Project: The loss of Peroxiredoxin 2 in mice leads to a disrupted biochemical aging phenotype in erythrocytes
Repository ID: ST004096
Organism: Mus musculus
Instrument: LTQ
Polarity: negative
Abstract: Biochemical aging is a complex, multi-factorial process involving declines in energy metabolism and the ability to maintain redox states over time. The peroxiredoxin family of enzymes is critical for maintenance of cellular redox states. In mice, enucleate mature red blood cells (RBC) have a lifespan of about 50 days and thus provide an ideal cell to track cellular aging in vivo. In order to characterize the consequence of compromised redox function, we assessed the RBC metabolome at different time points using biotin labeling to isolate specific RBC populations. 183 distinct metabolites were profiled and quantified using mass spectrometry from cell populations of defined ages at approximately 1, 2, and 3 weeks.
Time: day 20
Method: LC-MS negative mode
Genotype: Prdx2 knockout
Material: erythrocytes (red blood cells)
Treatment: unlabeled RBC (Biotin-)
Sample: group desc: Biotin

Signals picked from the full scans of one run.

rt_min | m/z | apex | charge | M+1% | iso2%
3.13 | 486.7 | 3.2e4 | 1 | 24 | -
3.13 | 303.6 | 2.0e4 | - | - | -
3.13 | 484.6 | 1.8e4 | - | - | -
3.13 | 488.7 | 1.8e4 | 1 | 24 | 3
3.16 | 462.2 | 1.6e4 | 1 | 38 | 14
3.52 | 106.5 | 1.9e4 | - | - | -
3.68 | 143.1 | 2.9e4 | - | - | -
3.94 | 106.5 | 2.0e4 | - | - | -
4.04 | 313.2 | 1.9e4 | - | - | -
4.06 | 219.3 | 1.5e4 | - | - | -
4.06 | 316.9 | 1.5e4 | - | - | -
4.07 | 158.3 | 3.6e6 | 1 | 8 | 1
4.07 | 157.4 | 5.0e5 | - | - | -
4.07 | 204.0 | 2.5e4 | - | - | -
4.07 | 587.7 | 1.7e4 | 1 | 26 | -
4.08 | 156.4 | 4.1e4 | - | - | -
4.10 | 604.1 | 3.6e4 | - | - | -
4.11 | 664.3 | 1.8e4 | 1 | 29 | 7
4.12 | 143.2 | 7.5e5 | 1 | 9 | -
4.17 | 106.4 | 2.9e4 | - | - | -
4.39 | 512.2 | 5.2e4 | 1 | 29 | 11
4.39 | 228.9 | 2.5e4 | - | - | -
4.40 | 259.2 | 7.1e4 | 1 | 12 | -
4.46 | 347.9 | 3.9e4 | 1 | 17 | 3
4.61 | 157.2 | 8.6e4 | - | - | -
4.61 | 211.1 | 1.6e4 | - | - | -
4.64 | 405.3 | 2.0e4 | 1 | 25 | -
4.66 | 293.1 | 2.4e5 | 1 | 19 | 3
4.70 | 243.2 | 3.1e5 | 1 | 14 | 2
4.72 | 375.1 | 3.1e4 | 1 | 22 | -
4.76 | 305.1 | 4.0e4 | 1 | 19 | 4
4.81 | 145.0 | 5.1e4 | - | - | -
4.81 | 424.8 | 3.3e4 | 1 | 10 | -
4.81 | 362.9 | 2.0e4 | - | - | -
4.82 | 311.1 | 2.2e4 | 1 | 33 | -
4.85 | 299.2 | 3.2e4 | 1 | 18 | 5
4.86 | 313.2 | 9.6e4 | 1 | 20 | 6
4.87 | 345.5 | 1.5e4 | 1 | 16 | -
4.93 | 190.3 | 6.4e6 | 1 | 10 | 1
4.93 | 251.7 | 1.7e4 | - | - | -
4.94 | 189.5 | 1.5e6 | - | - | -
4.94 | 188.5 | 1.3e5 | - | - | -
4.94 | 236.1 | 4.0e4 | 1 | 18 | -
4.94 | 381.2 | 3.4e4 | 1 | 14 | -
4.94 | 257.2 | 2.4e4 | 1 | 9 | -
4.94 | 380.1 | 1.9e4 | - | - | -
4.94 | 250.8 | 1.8e4 | - | - | -
4.94 | 187.3 | 1.5e4 | - | - | -
4.97 | 297.2 | 1.1e5 | 1 | 16 | -
4.97 | 171.2 | 5.6e4 | - | - | -
4.99 | 106.2 | 2.6e4 | - | - | -
5.01 | 645.0 | 3.2e4 | 1 | 45 | 7
5.02 | 339.3 | 1.6e4 | 1 | 20 | -
5.02 | 474.7 | 5.6e4 | 1 | 10 | -
5.02 | 412.8 | 2.5e4 | - | - | -
5.05 | 257.2 | 1.7e4 | 1 | 16 | -
5.06 | 407.3 | 3.7e5 | 1 | 28 | 4
5.07 | 211.2 | 1.8e4 | - | - | -
5.07 | 447.2 | 1.5e4 | 1 | 21 | -
5.07 | 271.2 | 4.0e4 | 1 | 19 | -
5.07 | 279.2 | 2.3e4 | 1 | 24 | -
5.07 | 316.3 | 1.4e4 | - | - | -
5.09 | 339.2 | 5.6e4 | - | - | -
5.10 | 269.2 | 2.6e4 | 1 | 21 | -
5.11 | 341.2 | 4.4e4 | 1 | 21 | -
5.11 | 377.7 | 3.0e4 | 1 | 23 | -
5.11 | 330.7 | 1.7e4 | - | - | -
5.12 | 277.2 | 2.6e5 | 1 | 14 | -
5.12 | 339.8 | 2.1e4 | - | - | -
5.13 | 338.2 | 4.0e4 | - | - | -
5.13 | 149.1 | 3.5e4 | - | - | -
5.13 | 353.2 | 1.9e4 | 1 | 28 | -
5.14 | 310.8 | 2.2e5 | 1 | 14 | -
5.14 | 249.2 | 2.2e5 | 1 | 18 | 3
5.14 | 194.1 | 2.5e4 | - | - | -
5.16 | 742.2 | 6.8e4 | 1 | 48 | 15
5.16 | 370.7 | 1.9e4 | - | - | -
5.16 | 325.2 | 1.8e4 | - | - | -
5.17 | 362.8 | 1.7e4 | 1 | 40 | -
5.18 | 317.3 | 1.9e5 | - | - | -
5.18 | 367.3 | 6.1e4 | 1 | 25 | -
5.18 | 726.3 | 3.4e4 | 1 | 36 | 17
5.18 | 266.4 | 1.7e4 | - | - | -
5.18 | 290.2 | 2.2e4 | - | - | -
5.20 | 463.6 | 3.3e4 | 1 | 34 | -
5.20 | 402.1 | 2.9e4 | - | - | -
5.21 | 222.4 | 2.9e4 | 1 | 22 | 10
5.22 | 199.2 | 4.1e5 | 1 | 13 | 2
5.22 | 381.3 | 2.3e5 | 1 | 23 | 4
5.23 | 367.3 | 2.1e4 | - | - | -
5.23 | 478.1 | 1.7e4 | - | - | -
5.23 | 330.7 | 2.3e4 | - | - | -
5.24 | 646.1 | 2.6e5 | 1 | 37 | 10
5.24 | 632.1 | 5.3e4 | 1 | 47 | 13
5.24 | 322.6 | 4.3e4 | - | - | -
5.24 | 315.5 | 2.4e4 | - | - | -
5.24 | 235.2 | 1.6e4 | - | - | -
5.24 | 644.2 | 1.4e4 | - | - | -
5.25 | 444.3 | 2.5e4 | - | - | -
5.25 | 488.2 | 2.1e4 | - | - | -
5.25 | 792.0 | 1.4e4 | 1 | 44 | 19
5.26 | 456.6 | 7.1e5 | 1 | 11 | 4
5.26 | 412.8 | 1.1e5 | 1 | 28 | -
5.26 | 395.3 | 3.6e4 | - | - | -
5.26 | 474.6 | 3.2e4 | 1 | 33 | -
5.26 | 473.6 | 2.0e4 | - | - | -
5.26 | 454.5 | 1.8e4 | - | - | -
5.26 | 760.4 | 1.6e4 | 1 | 57 | -
5.26 | 412.3 | 1.5e4 | - | - | -
5.26 | 455.4 | 3.7e4 | - | - | -
5.26 | 265.3 | 3.5e4 | - | - | -
5.26 | 397.3 | 2.3e4 | - | - | -
5.26 | 326.5 | 1.7e4 | - | - | -
5.26 | 357.2 | 1.6e4 | - | - | -
5.26 | 396.4 | 1.6e4 | - | - | -
5.27 | 297.3 | 6.7e4 | - | - | -
5.27 | 250.4 | 3.1e4 | - | - | -
5.27 | 418.7 | 2.4e4 | - | - | -
5.27 | 356.8 | 2.1e4 | - | - | -
5.28 | 225.3 | 5.6e4 | - | - | -
5.28 | 358.6 | 2.0e4 | - | - | -
5.28 | 286.2 | 1.4e4 | 1 | 24 | -
5.28 | 106.5 | 6.3e4 | - | - | -
5.28 | 310.7 | 5.3e4 | - | - | -
5.28 | 325.6 | 2.6e4 | - | - | -
5.28 | 129.2 | 2.1e4 | - | - | -
5.28 | 775.9 | 1.7e4 | 1 | 79 | -
5.28 | 831.9 | 1.6e4 | - | - | -
5.29 | 213.2 | 4.4e7 | 1 | 13 | 1
5.29 | 426.9 | 3.7e6 | 1 | 31 | 4
5.29 | 426.1 | 6.7e5 | - | - | -
5.29 | 259.0 | 2.8e5 | 1 | 26 | 6
5.29 | 258.3 | 6.9e4 | - | - | -
5.29 | 274.0 | 5.3e4 | - | - | -
5.29 | 329.4 | 4.0e4 | - | - | -
5.29 | 274.9 | 3.5e4 | 1 | 12 | -
5.29 | 858.5 | 3.3e4 | 1 | 31 | -
5.29 | 184.2 | 2.9e4 | - | - | -
5.29 | 135.1 | 2.6e4 | - | - | -
5.29 | 371.1 | 2.1e4 | - | - | -
5.29 | 401.4 | 2.0e4 | - | - | -
5.29 | 778.3 | 1.9e4 | 1 | 14 | -
5.29 | 790.7 | 1.9e4 | - | - | -
5.29 | 514.2 | 1.9e4 | - | - | -
5.29 | 469.4 | 1.7e4 | - | - | -
5.29 | 528.2 | 1.5e4 | - | - | -
5.29 | 762.5 | 1.4e4 | 1 | 23 | -
5.30 | 854.3 | 8.3e4 | 1 | 60 | 22
5.30 | 273.3 | 4.6e4 | - | - | -
5.30 | 857.4 | 2.8e4 | - | - | -
5.30 | 337.2 | 2.1e4 | - | - | -
5.30 | 364.5 | 2.1e4 | - | - | -
5.30 | 341.3 | 1.9e4 | - | - | -
5.30 | 544.1 | 1.7e4 | - | - | -
5.30 | 211.2 | 1.5e4 | - | - | -
5.30 | 580.2 | 1.4e4 | - | - | -
5.30 | 465.1 | 1.4e4 | - | - | -
5.31 | 299.2 | 1.1e5 | - | - | -
5.31 | 277.2 | 9.3e4 | - | - | -
5.31 | 338.7 | 9.2e4 | 1 | 36 | -
5.31 | 267.3 | 2.5e4 | 1 | 28 | -
5.31 | 399.1 | 1.8e4 | - | - | -
5.31 | 359.3 | 3.2e4 | 1 | 31 | -
5.31 | 460.5 | 2.0e4 | - | - | -
5.31 | 547.4 | 2.0e4 | - | - | -
5.31 | 459.2 | 1.7e4 | - | - | -
5.32 | 385.2 | 1.3e5 | 1 | 26 | 11
5.32 | 409.4 | 4.4e4 | 1 | 29 | -
5.32 | 457.3 | 1.6e4 | 1 | 44 | -
5.32 | 340.1 | 1.4e4 | - | - | -
5.33 | 311.3 | 1.5e5 | - | - | -
5.33 | 372.7 | 5.9e4 | 1 | 24 | -
5.33 | 383.1 | 2.3e4 | - | - | -
5.33 | 429.3 | 1.7e4 | - | - | -
5.33 | 233.2 | 1.7e4 | - | - | -
5.33 | 241.3 | 3.2e4 | - | - | -
5.33 | 313.3 | 2.2e4 | - | - | -
5.34 | 239.3 | 2.8e4 | - | - | -
5.34 | 423.3 | 1.4e4 | - | - | -
5.34 | 312.3 | 3.4e4 | - | - | -
5.34 | 343.3 | 2.1e4 | - | - | -
5.34 | 421.3 | 2.0e4 | - | - | -
5.34 | 364.1 | 1.4e4 | - | - | -
5.35 | 254.4 | 2.1e7 | 1 | 13 | 2
5.35 | 253.5 | 6.4e6 | - | - | -
5.35 | 509.3 | 1.3e6 | 1 | 24 | 6
5.35 | 252.5 | 1.2e6 | - | - | -
5.35 | 508.4 | 7.6e5 | - | - | -
5.35 | 507.5 | 4.1e5 | - | - | -
5.35 | 251.5 | 2.3e5 | - | - | -
5.35 | 300.1 | 1.8e5 | - | - | -
5.35 | 506.6 | 1.5e5 | - | - | -
5.35 | 250.5 | 8.8e4 | - | - | -
5.35 | 299.3 | 7.8e4 | - | - | -
5.35 | 505.4 | 4.8e4 | - | - | -
5.35 | 467.3 | 4.6e4 | - | - | -
5.35 | 315.2 | 3.9e4 | - | - | -
5.35 | 468.2 | 3.7e4 | 1 | 46 | -
5.35 | 352.3 | 3.1e4 | - | - | -
5.35 | 764.5 | 2.9e4 | - | - | -
